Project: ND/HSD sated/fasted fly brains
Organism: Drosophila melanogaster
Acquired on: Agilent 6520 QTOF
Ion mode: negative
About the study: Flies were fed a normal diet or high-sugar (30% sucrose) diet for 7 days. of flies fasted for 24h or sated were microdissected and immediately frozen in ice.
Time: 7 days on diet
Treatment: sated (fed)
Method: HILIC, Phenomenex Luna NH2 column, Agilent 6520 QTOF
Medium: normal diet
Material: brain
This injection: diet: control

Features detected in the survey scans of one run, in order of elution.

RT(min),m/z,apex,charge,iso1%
2.68,518.323,9.0e2,-,-
2.68,437.265,9.0e2,-,-
2.68,461.266,8.9e2,-,-
2.68,538.316,8.5e2,-,-
2.68,520.338,7.4e2,-,-
2.70,279.240,1.5e3,-,-
2.70,459.249,1.3e3,-,-
2.70,492.305,1.1e3,-,-
2.70,429.199,1.1e3,-,-
2.72,194.081,1.3e3,-,-
2.72,233.102,7.3e2,-,-
2.72,254.245,7.2e2,-,-
2.73,193.066,1.3e3,-,-
2.73,121.031,1.1e3,-,-
2.73,271.094,9.7e2,-,-
2.73,356.104,9.0e2,-,-
2.73,296.081,8.7e2,-,-
2.75,248.972,2.2e3,-,-
2.75,258.916,7.9e2,-,-
2.75,515.309,7.8e2,-,-
2.77,215.036,1.9e3,-,-
2.77,199.168,1.0e3,-,-
2.77,132.935,9.8e2,-,-
2.77,208.071,9.3e2,-,-
2.78,623.574,8.3e2,-,-
2.78,651.609,7.4e2,-,-
2.80,695.310,1.7e3,1,45
2.80,285.099,1.3e3,-,-
2.80,210.913,1.0e3,-,-
2.80,192.902,7.4e2,-,-
2.82,270.880,1.0e3,-,-
2.83,810.536,1.1e3,1,49
2.83,826.519,1.0e3,-,-
2.85,772.583,2.6e3,1,41
2.85,752.556,8.4e2,-,-
2.87,281.254,2.6e3,-,-
2.88,676.525,1.5e3,1,36
2.88,253.217,1.4e3,-,-
2.88,824.515,9.8e2,1,59
2.90,674.509,1.4e3,1,51
2.90,798.497,1.3e3,1,45
2.92,662.481,1.3e3,-,-
2.92,684.459,1.1e3,-,-
2.92,822.496,7.5e2,1,70
2.93,796.483,8.5e2,-,-
2.97,1030.012,7.7e2,-,-
3.00,695.314,1.4e3,-,-
3.00,132.937,7.6e2,-,-
3.02,635.410,2.1e3,1,35
3.02,111.020,1.0e3,-,-
3.02,623.575,7.4e2,-,-
3.02,336.327,7.3e2,-,-
3.03,281.264,2.3e3,-,-
3.03,1010.570,8.6e2,1,49
3.05,235.180,1.6e3,-,-
3.05,278.248,1.5e3,-,-
3.05,193.060,1.0e3,-,-
3.08,709.526,1.5e3,-,-
3.08,258.918,8.0e2,-,-
3.08,611.398,7.9e2,-,-
3.12,609.385,9.3e2,1,44
3.12,152.933,7.5e2,-,-
3.13,155.946,1.1e3,-,-
3.13,285.043,8.7e2,-,-
3.15,580.344,8.9e2,-,-
3.15,288.071,8.6e2,-,-
3.17,227.201,9.1e2,-,-
3.17,673.518,8.3e2,-,-
3.18,681.495,1.5e3,1,53
3.18,327.111,9.4e2,-,-
3.22,176.982,9.4e2,-,-
3.25,176.047,1.5e3,-,-
3.25,193.056,1.2e3,-,-
3.25,477.324,9.4e2,-,-
3.25,1031.980,7.2e2,-,-
3.27,199.170,1.0e3,-,-
3.27,691.981,8.3e2,-,-
3.28,717.526,2.3e3,-,-
3.28,677.520,1.2e3,1,43
3.28,527.303,1.0e3,1,47
3.28,258.921,8.9e2,-,-
3.28,363.241,7.6e2,-,-
3.30,349.246,7.5e2,-,-
3.32,713.500,1.5e3,-,-
3.32,356.132,8.4e2,-,-
3.32,966.790,8.2e2,1,51
3.32,704.538,7.8e2,-,-
3.33,603.450,1.5e3,1,52
3.33,718.537,1.1e3,-,-
3.33,192.068,1.0e3,-,-
3.33,267.090,7.8e2,-,-
3.33,349.241,7.5e2,-,-
3.35,281.035,1.8e3,-,-
3.35,611.489,1.4e3,1,38
3.35,247.048,7.4e2,-,-
3.37,596.333,1.0e3,-,-
3.38,494.360,1.7e3,1,32
3.38,508.337,1.0e3,1,32
3.38,649.490,1.0e3,-,-
3.38,177.039,9.0e2,-,-
3.38,505.338,8.4e2,-,-
3.40,506.326,2.3e3,1,50
3.45,786.563,1.9e3,1,65
3.45,199.172,8.3e2,-,-
3.47,538.258,8.5e2,-,-
3.47,600.515,8.3e2,-,-
3.48,552.222,1.0e3,-,-
3.48,174.957,9.8e2,-,-
3.50,800.543,2.6e3,1,42
3.50,283.264,2.4e3,-,-
3.50,502.293,1.3e3,1,37
3.52,798.528,1.9e3,-,-
3.52,454.139,1.7e3,-,-
3.52,784.547,1.6e3,1,55
3.52,957.593,1.4e3,-,-
3.52,468.339,7.3e2,-,-
3.53,536.250,1.7e3,1,32
3.53,516.248,1.5e3,1,38
3.53,253.215,1.2e3,-,-
3.53,775.533,7.5e2,-,-
3.55,196.038,1.6e3,-,-
3.55,499.263,1.2e3,-,-
3.55,796.518,1.1e3,1,58
3.57,804.398,2.5e3,1,62
3.57,560.295,1.8e3,-,-
3.57,208.073,1.4e3,-,-
3.57,772.513,1.4e3,-,-
3.57,152.931,7.7e2,-,-
3.57,958.597,7.3e2,-,-
3.58,955.579,1.7e3,1,70
3.58,572.296,1.3e3,-,-
3.58,586.255,7.4e2,-,-
3.58,214.048,7.4e2,-,-
3.60,464.279,1.9e3,-,-
3.60,514.234,1.6e3,1,23
3.60,953.563,1.4e3,1,52
3.60,558.280,1.1e3,1,38
3.60,174.955,7.4e2,-,-
3.62,570.278,1.2e3,-,-
3.62,929.563,1.2e3,1,50
3.62,754.569,7.4e2,-,-
3.63,277.217,2.0e3,-,-
3.63,280.255,1.8e3,-,-
3.63,392.111,1.3e3,-,-
3.63,770.545,1.1e3,-,-
3.63,431.110,8.8e2,-,-
3.63,477.471,8.2e2,-,-
3.63,280.984,8.1e2,-,-
3.63,192.066,7.5e2,-,-
3.65,534.241,1.2e3,-,-
3.65,927.546,1.1e3,1,64
3.65,236.032,8.0e2,-,-
3.67,337.095,1.6e3,-,-
3.67,496.245,1.3e3,1,35
3.67,399.116,9.6e2,-,-
3.67,532.264,8.1e2,-,-
3.67,350.240,7.5e2,-,-
3.67,754.562,7.2e2,-,-
3.68,545.470,2.4e3,1,38
3.68,725.531,1.1e3,-,-
3.68,508.221,9.9e2,-,-
3.68,838.554,9.3e2,-,-
3.68,669.281,8.1e2,1,40
3.68,638.313,7.2e2,-,-
3.70,488.220,1.3e3,-,-
3.70,544.264,1.3e3,1,41
3.70,208.070,1.1e3,-,-
3.70,733.595,1.0e3,-,-
3.70,532.258,8.0e2,-,-
3.72,472.244,2.8e3,-,-
3.72,285.100,1.8e3,-,-
3.72,473.273,1.7e3,-,-
3.72,718.532,1.1e3,-,-
3.72,242.080,9.2e2,-,-
3.72,488.283,9.0e2,-,-
3.75,409.265,2.0e3,1,36
3.75,544.257,1.0e3,1,53
3.75,820.397,7.9e2,-,-
3.77,732.587,2.4e3,-,-
3.77,365.236,2.3e3,1,38
3.78,356.135,2.1e3,1,18
3.78,129.091,9.4e2,-,-
3.78,282.035,9.0e2,-,-
3.80,424.246,2.2e3,-,-
3.80,439.273,2.2e3,-,-
3.80,280.262,1.4e3,-,-
3.80,242.077,1.1e3,-,-
3.80,150.933,1.0e3,-,-
3.80,247.055,7.8e2,-,-
3.80,463.091,7.4e2,-,-
3.80,177.044,7.2e2,-,-
3.82,704.558,2.9e3,1,47
3.82,361.006,1.9e3,-,-
3.82,483.299,1.4e3,1,26
3.82,467.309,1.4e3,1,40
3.82,280.980,9.1e2,-,-
3.82,199.171,9.1e2,-,-
3.82,401.125,8.3e2,-,-
3.83,653.300,2.2e3,1,33
3.83,548.180,1.2e3,-,-
